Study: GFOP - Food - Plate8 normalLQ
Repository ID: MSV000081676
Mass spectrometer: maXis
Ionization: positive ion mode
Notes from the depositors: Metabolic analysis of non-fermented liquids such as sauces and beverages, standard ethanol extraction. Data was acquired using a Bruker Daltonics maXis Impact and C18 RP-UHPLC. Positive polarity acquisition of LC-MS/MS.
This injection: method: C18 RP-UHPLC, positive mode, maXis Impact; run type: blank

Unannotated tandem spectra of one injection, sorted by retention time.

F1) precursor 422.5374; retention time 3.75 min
(98.9757, 24), (130.9993, 78), (137.0157, 23), (149.0113, 100), (167.0231, 84)

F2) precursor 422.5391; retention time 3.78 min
(112.9895, 20), (131.0012, 78), (149.0109, 100), (167.0228, 29), (185.0320, 16), (287.9536, 15), (393.9686, 20)

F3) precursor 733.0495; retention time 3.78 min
(131.0008, 18), (149.0112, 23), (167.0226, 16), (376.7234, 11), (377.0141, 49), (386.0241, 17), (602.0070, 8), (622.0269, 100)
(623.0212, 16), (644.0097, 68)

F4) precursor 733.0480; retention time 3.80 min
(115.0376, 18), (131.0008, 29), (149.0087, 30), (377.0194, 37), (386.0178, 16), (397.0297, 17), (622.0304, 97), (623.0286, 21)
(644.0107, 100), (645.0113, 15)

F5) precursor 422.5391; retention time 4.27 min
(131.0016, 89), (149.0127, 100), (167.0219, 54), (393.9805, 20)

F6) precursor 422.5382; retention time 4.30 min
(131.0012, 92), (149.0100, 100), (167.0226, 31), (393.9659, 25), (413.9741, 20)

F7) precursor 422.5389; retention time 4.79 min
(130.9807, 20), (131.0025, 39), (149.0112, 100), (167.0210, 58), (268.9278, 18)

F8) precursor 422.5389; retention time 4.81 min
(98.9764, 18), (131.0021, 58), (149.0115, 100), (167.0220, 33), (393.9676, 13)

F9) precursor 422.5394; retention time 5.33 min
(131.0038, 56), (149.0127, 100), (167.0225, 37), (297.4935, 15), (327.4937, 19), (376.5172, 28)

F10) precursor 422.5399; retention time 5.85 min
(131.0011, 96), (149.0113, 100), (164.9826, 28), (167.0214, 31)

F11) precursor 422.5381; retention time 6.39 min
(131.0003, 73), (146.9737, 24), (149.0118, 100), (164.9846, 25), (167.0212, 66)

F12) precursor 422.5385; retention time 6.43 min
(131.0020, 68), (149.0114, 85), (167.0249, 100), (298.4875, 37), (307.4905, 51), (327.4970, 31), (376.5210, 32)

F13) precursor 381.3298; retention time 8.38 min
(129.0460, 21), (130.0499, 5), (145.0399, 11), (164.9828, 10), (166.9809, 4), (363.3210, 12), (365.3097, 6), (381.3288, 100)

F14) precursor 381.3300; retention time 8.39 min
(111.0383, 6), (127.0301, 5), (129.0475, 39), (131.0254, 5), (145.0417, 22), (347.2750, 4), (363.3179, 15), (364.3253, 5)
(365.2944, 6), (381.3285, 100)

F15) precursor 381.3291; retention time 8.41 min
(111.0368, 5), (127.0320, 3), (129.0471, 32), (130.0515, 3), (131.0255, 5), (145.0424, 20), (347.2883, 4), (363.3188, 18)
(365.3009, 7), (381.3298, 100)

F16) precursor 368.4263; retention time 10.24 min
(214.9868, 5), (324.3255, 11), (368.4247, 100)

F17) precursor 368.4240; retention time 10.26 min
(200.2346, 5), (203.0480, 7), (324.3236, 12), (368.4255, 100)

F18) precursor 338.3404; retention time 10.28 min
(88.0757, 89), (114.0909, 100)

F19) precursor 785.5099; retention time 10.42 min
(184.0764, 12), (203.0484, 6), (591.3768, 6), (783.1944, 8), (785.5140, 100)

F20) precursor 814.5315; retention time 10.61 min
(184.0697, 13), (814.5326, 100)

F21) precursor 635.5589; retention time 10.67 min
(250.2571, 5), (283.2645, 6), (311.2874, 5), (633.5421, 6), (635.5596, 100)

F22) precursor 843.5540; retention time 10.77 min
(475.2876, 6), (533.3251, 6), (649.4101, 5), (841.5678, 5), (843.5573, 100)

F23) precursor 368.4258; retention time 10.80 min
(200.2358, 15), (324.3261, 18), (368.4254, 100)

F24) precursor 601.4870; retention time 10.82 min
(194.9958, 26), (197.0104, 35), (198.9899, 23), (210.9905, 19), (213.0065, 48), (229.0023, 44), (247.0100, 25), (267.0902, 19)
(281.1039, 21), (601.4863, 100)

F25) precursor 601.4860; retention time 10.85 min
(194.9960, 33), (197.0113, 49), (198.9903, 18), (213.0056, 58), (214.9856, 23), (229.0007, 47), (247.0110, 20), (267.0882, 18)
(281.1039, 21), (601.4879, 100)

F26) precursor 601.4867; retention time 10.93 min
(179.0011, 16), (194.9951, 25), (197.0116, 44), (198.9901, 28), (213.0061, 43), (214.9846, 21), (229.0005, 52), (247.0115, 20)
(267.0895, 25), (601.4866, 100)

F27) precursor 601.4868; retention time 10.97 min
(194.9956, 18), (197.0113, 40), (198.9920, 18), (213.0056, 42), (214.9854, 18), (229.0012, 45), (247.0118, 17), (267.0891, 16)
(281.1051, 18), (601.4875, 100)

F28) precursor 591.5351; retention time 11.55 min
(200.2399, 7), (310.3076, 7), (588.5500, 12), (589.3972, 6), (591.5312, 100)

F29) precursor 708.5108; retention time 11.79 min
(495.2651, 63), (496.2684, 19), (551.3286, 81), (552.3329, 38), (553.3372, 9), (607.3915, 99), (608.3967, 43), (663.4540, 100)
(664.4540, 53), (665.4598, 14)

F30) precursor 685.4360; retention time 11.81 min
(553.3349, 1), (685.4354, 100)
